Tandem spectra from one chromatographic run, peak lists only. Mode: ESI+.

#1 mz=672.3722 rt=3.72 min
tall [over 25%]	672.3719, 423.2112, 422.2055, 304.1791, 337.1028
medium [5 to 25%]	670.3581, 163.0734, 489.2841, 548.2977, 498.2706

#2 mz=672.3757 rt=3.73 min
tall [over 25%]	672.3801, 423.2187, 424.2198
medium [5 to 25%]	489.2840, 107.0873, 548.3032, 669.2819, 670.3778, 512.2680, 304.1776

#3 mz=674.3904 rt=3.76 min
tall [over 25%]	674.3911, 365.1336
medium [5 to 25%]	549.3052, 672.3707, 424.2210, 257.1284, 337.1081, 425.2233, 163.0723, 550.3068

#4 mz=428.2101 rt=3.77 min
tall [over 25%]	165.0913, 301.1950, 426.2869
medium [5 to 25%]	276.1258, 426.2117, 265.1775, 368.6965, 326.1353, 192.1065, 361.1057

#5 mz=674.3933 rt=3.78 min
tall [over 25%]	674.3913, 365.1331
medium [5 to 25%]	549.3069, 363.2093, 672.3865, 424.2253, 672.2896, 163.0740, 343.1622, 365.2064

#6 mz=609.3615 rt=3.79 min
tall [over 25%]	180.1017, 609.3616, 359.1946, 303.1682, 484.2785
medium [5 to 25%]	357.1794, 360.1975, 485.2806, 607.3432, 301.1547

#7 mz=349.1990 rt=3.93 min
tall [over 25%]	349.1983
medium [5 to 25%]	347.1949, 347.1664, 121.0992, 333.2421, 285.1849, 332.2121
short [up to 5%]	171.1012, 313.1822, 91.0573

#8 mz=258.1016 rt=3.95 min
tall [over 25%]	258.1012, 215.0221, 197.0117
medium [5 to 25%]	197.0841, 164.0784, 163.0761, 105.0343, 179.0014, 206.0880, 160.9904

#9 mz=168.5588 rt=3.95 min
tall [over 25%]	105.0331, 166.0570
medium [5 to 25%]	133.0169, 157.0510, 131.0041, 147.0164, 157.1985, 157.0324, 126.0478, 106.0340

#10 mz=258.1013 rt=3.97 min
tall [over 25%]	258.1020, 215.0226, 197.0119
medium [5 to 25%]	197.0826, 206.0892, 179.0020, 163.0759, 164.0789, 105.0335, 209.0654

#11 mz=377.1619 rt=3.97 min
tall [over 25%]	258.1009
medium [5 to 25%]	215.0232, 197.0118, 259.1016, 295.0856
short [up to 5%]	179.0018, 313.0942, 160.9917, 105.0327, 197.0828

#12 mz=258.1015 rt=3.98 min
tall [over 25%]	258.1011, 215.0236, 197.0117, 163.0747
medium [5 to 25%]	105.0333, 206.0871, 179.0001, 164.0791, 197.0823, 160.9932

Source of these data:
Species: Homo sapiens
Acquired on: maXis
Preparation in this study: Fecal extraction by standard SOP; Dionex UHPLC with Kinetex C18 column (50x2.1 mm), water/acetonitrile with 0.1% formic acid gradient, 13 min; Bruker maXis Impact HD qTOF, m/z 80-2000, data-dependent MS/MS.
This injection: material: feces
Data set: Danone fermentation study
